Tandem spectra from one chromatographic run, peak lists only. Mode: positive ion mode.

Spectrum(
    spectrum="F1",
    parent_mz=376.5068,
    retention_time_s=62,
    data={70.0261: 28, 86.0612: 6, 98.9431: 6, 102.0215: 5, 110.0369: 13, 112.9592: 6, 114.0305: 8, 116.0391: 24, 120.0499: 11, 129.0743: 9, 130.9739: 19, 136.0487: 52, 137.0508: 5, 146.0338: 5, 148.9829: 16, 166.9991: 21, 171.0866: 8, 176.9872: 7, 197.1068: 7, 211.1261: 8, 233.1102: 100, 234.1127: 26, 261.0334: 6, 261.1080: 10, 279.1221: 22, 300.0544: 8, 312.1811: 11, 317.9773: 5}
)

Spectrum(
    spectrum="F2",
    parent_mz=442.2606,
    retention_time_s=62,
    data={70.0272: 19, 86.0615: 16, 102.0205: 2, 129.0728: 3, 130.0208: 7, 133.0318: 16, 146.0327: 3, 147.0499: 54, 169.1089: 11, 173.1044: 24, 174.1066: 4, 176.9848: 3, 185.1437: 11, 186.1478: 3, 188.0480: 12, 197.1085: 4, 198.1049: 2, 201.1042: 3, 205.0753: 3, 211.1262: 4, 213.0668: 25, 214.0740: 3, 227.0845: 8, 230.0954: 100, 231.0974: 11, 244.1124: 79, 245.1138: 10, 329.1689: 5}
)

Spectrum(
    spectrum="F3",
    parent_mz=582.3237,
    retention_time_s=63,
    data={84.0446: 10, 85.0473: 3, 129.0422: 3, 129.0731: 100, 130.0751: 5, 176.9814: 3, 188.0502: 2, 195.0558: 2, 195.0960: 2, 197.1080: 2, 212.0846: 3, 215.1194: 46, 216.1251: 4, 222.1057: 3, 240.0859: 3, 240.1172: 21, 241.1156: 3, 325.2139: 3, 343.2236: 10, 344.2259: 3, 351.1570: 5, 368.1831: 3, 465.2406: 8, 536.3130: 3, 558.0170: 5, 564.3105: 3, 565.3002: 2, 582.3231: 49}
)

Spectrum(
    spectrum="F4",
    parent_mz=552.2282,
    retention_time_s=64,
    data={70.0272: 9, 136.0479: 81, 137.0509: 9, 141.0407: 2, 159.0502: 11, 185.0707: 5, 187.0490: 8, 197.1043: 2, 203.0824: 100, 204.0852: 10, 205.0858: 3, 318.0639: 2, 350.1253: 2, 366.1540: 6}
)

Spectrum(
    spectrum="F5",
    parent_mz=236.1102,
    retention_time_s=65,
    data={72.8993: 6, 79.0195: 4, 85.0028: 4, 91.0196: 13, 103.0216: 20, 105.0366: 13, 107.0182: 6, 110.0394: 5, 114.0117: 4, 118.0337: 18, 119.0424: 100, 120.0499: 68, 130.0354: 6, 132.0538: 5, 132.9283: 4, 144.0543: 8, 145.0745: 4, 146.9468: 5, 147.0679: 4, 148.9873: 13, 151.9492: 4, 156.0531: 6, 164.9585: 10, 166.9961: 4, 172.0875: 34, 175.0999: 5, 190.1001: 70, 191.1062: 4}
)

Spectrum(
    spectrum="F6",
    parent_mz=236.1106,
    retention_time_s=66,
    data={70.0256: 5, 72.9000: 4, 87.0305: 4, 91.0199: 14, 103.0217: 22, 105.0370: 11, 107.0180: 4, 110.0392: 6, 115.9251: 6, 118.0345: 29, 119.0425: 100, 120.0502: 48, 121.0526: 11, 128.0212: 5, 130.9736: 10, 138.9921: 4, 146.9468: 5, 148.9862: 8, 156.0555: 4, 157.0632: 8, 158.9990: 5, 164.9588: 9, 165.0074: 4, 172.0886: 21, 175.0992: 6, 177.0114: 4, 190.0995: 51, 191.1047: 6}
)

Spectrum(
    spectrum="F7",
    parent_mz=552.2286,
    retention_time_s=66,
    data={70.0272: 9, 120.0488: 3, 136.0471: 96, 137.0512: 6, 159.0514: 10, 160.0563: 2, 187.0488: 10, 203.0818: 100, 204.0846: 13, 231.0940: 3, 261.1088: 4, 262.1151: 2, 264.1178: 3, 298.0969: 3, 299.0808: 2, 314.0714: 4, 316.1058: 3, 349.1417: 2, 366.1570: 4}
)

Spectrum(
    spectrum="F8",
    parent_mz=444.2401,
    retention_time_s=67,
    data={70.0265: 23, 86.0609: 21, 116.0390: 4, 128.0767: 4, 129.0757: 2, 130.0201: 20, 133.0328: 11, 147.0491: 51, 148.0531: 3, 169.1075: 6, 173.1055: 36, 185.1434: 6, 197.1071: 4, 198.1043: 3, 201.1017: 2, 211.1230: 4, 213.0672: 14, 213.1383: 2, 214.0728: 3, 226.1015: 3, 227.0844: 11, 228.0865: 2, 230.0957: 62, 231.0968: 5, 244.1118: 100, 245.1149: 19, 329.1781: 2, 332.0791: 3}
)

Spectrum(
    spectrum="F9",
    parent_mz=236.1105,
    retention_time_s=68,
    data={70.0266: 5, 79.0166: 7, 91.0189: 13, 103.0220: 15, 105.0376: 9, 107.0174: 6, 110.0406: 8, 112.9621: 5, 118.0351: 24, 119.0421: 100, 120.0503: 86, 121.0533: 17, 130.0374: 5, 130.9709: 8, 131.0571: 12, 144.0527: 6, 146.9476: 5, 146.9968: 8, 148.9852: 5, 150.9444: 8, 156.0533: 10, 157.0632: 9, 162.0671: 6, 164.9585: 17, 172.0874: 14, 175.1022: 9, 177.0107: 9, 190.1003: 61}
)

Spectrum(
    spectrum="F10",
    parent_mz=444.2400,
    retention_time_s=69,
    data={70.0262: 20, 71.0291: 2, 86.0609: 10, 128.0782: 2, 130.0211: 17, 133.0322: 9, 147.0496: 55, 148.0520: 5, 169.1108: 8, 173.1048: 33, 174.1102: 3, 183.1261: 3, 185.0672: 2, 185.1418: 5, 186.1439: 2, 197.1071: 3, 198.1024: 3, 201.1018: 3, 211.1224: 3, 213.0674: 13, 227.0837: 12, 228.0858: 3, 230.0954: 59, 231.0938: 6, 244.1122: 100, 245.1154: 14, 314.0673: 3, 332.0812: 4}
)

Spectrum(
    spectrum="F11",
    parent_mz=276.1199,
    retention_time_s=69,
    data={84.0083: 13, 84.0446: 1, 91.0186: 5, 98.9428: 3, 103.0222: 5, 105.0383: 1, 110.0410: 1, 115.0208: 1, 120.0505: 100, 121.0535: 6, 130.0351: 4, 130.9738: 4, 141.0441: 2, 148.9865: 2, 168.0614: 2, 175.0643: 4, 179.0670: 1, 184.0431: 1, 186.0703: 11, 186.1068: 3, 187.0711: 2, 191.0628: 1, 203.0625: 1, 203.0988: 2, 204.0732: 1, 231.0941: 17, 259.0938: 2, 259.1275: 2}
)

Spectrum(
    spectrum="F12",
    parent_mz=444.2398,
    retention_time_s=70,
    data={70.0264: 14, 84.0083: 3, 86.0610: 15, 101.0376: 4, 115.0552: 2, 129.0740: 2, 130.0211: 23, 131.0227: 2, 133.0327: 8, 147.0498: 61, 148.0527: 6, 166.0274: 2, 169.1082: 5, 173.1047: 30, 183.1274: 3, 185.0712: 2, 185.1428: 4, 197.1077: 3, 201.1023: 4, 213.0666: 14, 227.0849: 17, 228.0894: 2, 230.0960: 34, 231.0956: 4, 244.1123: 100, 245.1132: 13, 329.1683: 4, 332.0783: 2}
)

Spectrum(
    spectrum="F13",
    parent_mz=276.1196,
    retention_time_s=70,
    data={84.0084: 12, 91.0188: 5, 98.9404: 2, 103.0215: 7, 110.0392: 2, 113.0030: 1, 114.0105: 1, 120.0505: 100, 121.0527: 7, 129.0405: 1, 130.0379: 2, 130.9731: 4, 148.9856: 2, 158.0358: 1, 175.0621: 5, 186.0696: 14, 186.1053: 2, 187.0716: 1, 191.0657: 1, 203.0992: 2, 205.0791: 3, 218.0908: 2, 231.0955: 14, 231.1311: 2, 232.0960: 2, 233.1134: 2, 259.0931: 3, 259.1239: 2}
)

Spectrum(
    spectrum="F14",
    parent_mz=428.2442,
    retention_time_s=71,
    data={70.0269: 10, 86.0616: 10, 116.9295: 2, 129.0717: 4, 130.0209: 27, 130.9725: 3, 147.0492: 49, 148.0527: 3, 148.9861: 5, 149.0555: 2, 157.1081: 12, 158.1072: 2, 164.9603: 10, 197.1073: 5, 210.0693: 2, 211.1271: 4, 217.0988: 3, 227.0834: 11, 239.0030: 4, 240.1125: 2, 244.1117: 100, 245.1139: 18, 277.0160: 2, 298.0950: 4, 316.1044: 3, 317.1151: 2, 318.0598: 3, 357.2033: 3}
)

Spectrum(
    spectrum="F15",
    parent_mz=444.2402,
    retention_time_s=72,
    data={70.0263: 15, 86.0608: 7, 116.0390: 2, 129.0739: 4, 130.0207: 24, 133.0323: 7, 147.0494: 55, 148.0533: 5, 169.1086: 11, 173.1053: 32, 174.1099: 4, 185.1393: 4, 197.1084: 6, 198.1093: 3, 199.0871: 5, 201.1009: 3, 211.1224: 2, 213.0677: 7, 227.0851: 10, 228.0861: 4, 230.0948: 25, 231.0796: 3, 231.0989: 3, 244.1123: 100, 245.1145: 18, 314.0668: 2, 332.0836: 4, 333.0826: 2}
)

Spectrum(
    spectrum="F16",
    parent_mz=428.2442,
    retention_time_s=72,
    data={70.0263: 10, 86.0614: 4, 120.0490: 3, 129.0741: 6, 130.0217: 15, 130.9751: 3, 147.0499: 59, 148.0533: 3, 157.1074: 13, 158.1074: 2, 164.9602: 4, 171.0945: 2, 185.1071: 2, 212.0863: 2, 223.0312: 3, 227.0856: 11, 228.0906: 2, 239.0039: 4, 244.1126: 100, 245.1161: 13, 246.1108: 4, 259.0113: 2, 280.0795: 2, 298.0917: 5, 303.1159: 2, 316.1065: 3}
)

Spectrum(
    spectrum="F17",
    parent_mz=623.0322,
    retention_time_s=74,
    data={287.9342: 4, 289.9301: 9, 290.9134: 4, 331.9429: 12, 333.9387: 4, 351.9498: 9, 353.9458: 5, 373.9552: 4, 393.9625: 22, 413.9702: 15, 415.9659: 15, 455.9825: 19, 457.9790: 6, 475.9895: 23, 477.9844: 38, 540.0037: 100, 541.0039: 9, 558.0161: 32, 623.0315: 91}
)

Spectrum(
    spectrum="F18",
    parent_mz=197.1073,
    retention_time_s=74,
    data={70.0257: 33, 72.0426: 10, 84.0093: 4, 91.0181: 4, 98.0265: 35, 98.9420: 13, 100.0427: 14, 106.9755: 4, 111.9963: 11, 116.9570: 5, 120.0499: 6, 120.9782: 7, 123.0623: 4, 124.0824: 62, 124.9886: 10, 125.0850: 5, 127.0569: 6, 132.9288: 15, 136.9915: 5, 137.0407: 5, 141.1109: 12, 150.9429: 15, 153.0384: 35, 154.0477: 100, 155.0525: 7, 169.1097: 31, 180.0798: 13, 197.1071: 43}
)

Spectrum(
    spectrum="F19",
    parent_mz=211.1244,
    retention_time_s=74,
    data={68.0098: 7, 70.0265: 53, 71.0309: 8, 72.0064: 8, 84.0448: 7, 86.0607: 20, 98.0258: 56, 98.9696: 6, 104.9795: 17, 110.0260: 6, 111.9982: 8, 114.0600: 29, 115.0620: 6, 121.0003: 6, 122.9926: 46, 126.0504: 8, 127.0568: 10, 130.9731: 7, 134.9950: 21, 138.0998: 81, 153.0386: 26, 154.0485: 100, 155.0518: 7, 155.1299: 21, 161.0144: 9, 165.1140: 7, 183.1257: 34, 211.1242: 86}
)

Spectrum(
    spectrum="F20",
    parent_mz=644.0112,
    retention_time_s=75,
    data={227.0930: 5, 244.1232: 11, 264.1108: 5, 316.1042: 7, 332.0775: 6, 470.2291: 5, 556.2884: 5, 566.3004: 6, 583.3224: 42, 584.3206: 9, 585.3326: 5, 622.0234: 6, 629.3093: 5, 642.3302: 12, 644.0107: 100}
)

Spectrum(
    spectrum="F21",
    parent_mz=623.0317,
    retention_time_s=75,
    data={269.9217: 5, 289.9293: 8, 290.9146: 4, 329.9472: 4, 331.9443: 10, 351.9506: 7, 353.9469: 4, 373.9572: 4, 393.9631: 21, 413.9703: 14, 415.9653: 13, 455.9813: 17, 457.9796: 6, 475.9889: 20, 477.9850: 36, 478.9807: 4, 540.0040: 100, 541.0079: 9, 558.0145: 33, 623.0317: 86}
)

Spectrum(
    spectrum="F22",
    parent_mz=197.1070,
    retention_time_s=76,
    data={70.0264: 46, 72.0417: 15, 84.0450: 5, 91.0196: 5, 92.9850: 8, 98.0261: 38, 98.9429: 15, 100.0428: 7, 103.0205: 4, 107.0171: 4, 107.0295: 4, 111.9974: 6, 120.0507: 4, 120.9780: 6, 124.0825: 38, 124.9907: 9, 126.0480: 7, 132.9296: 13, 136.9918: 9, 137.0418: 4, 141.1126: 15, 142.9254: 5, 150.9433: 21, 153.0399: 22, 154.0481: 100, 155.0567: 5, 169.1103: 28, 197.1066: 46}
)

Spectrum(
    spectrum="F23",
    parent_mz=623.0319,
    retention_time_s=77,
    data={269.9211: 4, 287.9336: 5, 289.9294: 7, 290.9133: 4, 291.9238: 4, 329.9465: 6, 331.9434: 11, 333.9398: 5, 351.9502: 9, 373.9539: 4, 393.9631: 22, 395.9580: 4, 413.9700: 16, 415.9653: 14, 455.9827: 20, 457.9776: 6, 475.9892: 23, 477.9846: 38, 478.9810: 4, 540.0042: 100, 541.0059: 8, 558.0150: 33, 623.0316: 85}
)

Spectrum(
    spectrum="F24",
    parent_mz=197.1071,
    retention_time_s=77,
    data={70.0261: 46, 72.0423: 10, 98.0261: 27, 98.9424: 11, 100.0422: 6, 106.9774: 6, 107.0146: 4, 111.9951: 6, 120.0518: 8, 120.9779: 5, 124.0822: 42, 124.9891: 12, 125.0415: 5, 126.0502: 10, 130.9729: 4, 132.9303: 18, 134.9685: 4, 136.9918: 6, 137.0412: 4, 141.1114: 15, 142.9256: 5, 150.9430: 9, 152.0826: 5, 153.0396: 25, 154.0480: 100, 155.0529: 6, 169.1099: 36, 197.1060: 24}
)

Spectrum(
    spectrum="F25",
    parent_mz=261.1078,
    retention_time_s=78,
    data={70.0270: 15, 84.0458: 4, 91.0189: 13, 98.0262: 7, 98.9410: 11, 107.0166: 100, 108.0207: 4, 111.9964: 4, 113.0411: 18, 119.0188: 12, 120.0506: 16, 125.0414: 4, 130.0353: 7, 130.9727: 10, 136.0476: 60, 137.0502: 5, 147.0167: 10, 148.9857: 8, 153.0406: 10, 154.0482: 43, 155.0559: 31, 156.0562: 4, 164.0467: 4, 175.0638: 6, 188.0842: 8, 197.1065: 6, 233.1106: 5, 261.1078: 12}
)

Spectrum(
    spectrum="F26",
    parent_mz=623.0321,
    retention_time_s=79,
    data={269.9223: 4, 289.9300: 6, 291.9250: 4, 331.9425: 14, 333.9377: 4, 351.9502: 9, 393.9629: 22, 413.9698: 14, 415.9651: 15, 455.9813: 19, 457.9791: 5, 475.9904: 21, 477.9843: 38, 540.0034: 100, 541.0073: 9, 558.0143: 33, 623.0310: 92}
)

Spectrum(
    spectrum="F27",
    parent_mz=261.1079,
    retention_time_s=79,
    data={70.0268: 11, 84.0441: 4, 91.0198: 13, 96.0110: 3, 98.0263: 6, 98.9408: 5, 107.0170: 100, 108.0207: 4, 113.0401: 17, 116.9545: 3, 119.0186: 13, 120.0505: 11, 129.0747: 4, 130.0350: 5, 130.9721: 7, 136.0476: 58, 137.0491: 3, 147.0157: 9, 148.9847: 4, 153.0407: 6, 154.0481: 42, 155.0551: 25, 175.0634: 4, 188.0851: 10, 197.1065: 4, 203.0622: 4, 233.1094: 5, 261.1069: 11}
)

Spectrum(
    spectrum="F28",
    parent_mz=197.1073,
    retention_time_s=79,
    data={70.0267: 42, 72.0419: 10, 91.0185: 9, 98.0257: 37, 98.9414: 9, 107.0166: 16, 110.0351: 7, 116.9543: 7, 118.9774: 4, 123.0638: 6, 124.0823: 54, 124.9904: 8, 126.0485: 9, 130.9751: 5, 132.9298: 7, 136.9928: 6, 137.0435: 7, 141.1115: 17, 142.1121: 5, 142.9265: 10, 150.9460: 5, 153.0397: 25, 154.0479: 100, 155.0497: 6, 169.1090: 26, 180.0775: 7, 195.0907: 5, 197.1074: 48}
)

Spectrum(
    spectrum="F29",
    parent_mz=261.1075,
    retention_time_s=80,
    data={70.0262: 10, 84.0080: 3, 91.0195: 9, 96.0109: 3, 98.0260: 4, 98.9421: 3, 107.0168: 100, 108.0205: 5, 113.0394: 14, 114.0244: 4, 119.0187: 14, 120.0505: 14, 122.0313: 3, 130.0358: 4, 130.9728: 8, 136.0476: 62, 137.0506: 4, 147.0166: 6, 148.9850: 4, 153.0407: 5, 154.0477: 35, 155.0549: 21, 164.0459: 3, 175.0631: 4, 188.0846: 10, 197.1073: 4, 233.1089: 5, 261.1076: 11}
)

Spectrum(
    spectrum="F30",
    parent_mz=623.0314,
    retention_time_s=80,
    data={125.9622: 4, 269.9216: 5, 287.9348: 4, 289.9298: 8, 290.9124: 4, 311.9361: 4, 331.9434: 11, 351.9502: 8, 353.9462: 5, 373.9539: 4, 393.9629: 23, 395.9598: 4, 413.9698: 16, 415.9656: 13, 455.9823: 20, 457.9778: 7, 475.9893: 21, 477.9851: 38, 478.9837: 4, 540.0029: 99, 541.0065: 9, 558.0140: 34, 623.0315: 100}
)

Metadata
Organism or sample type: Staphylococcus sp.
Instrument: impact HD
Setting: human skin isolate
Material: culture extract of skin isolate
Medium: TSB
Extract: SPE HLB, 100% MeOH elution
Data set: Human Skin Microbiome Isolates
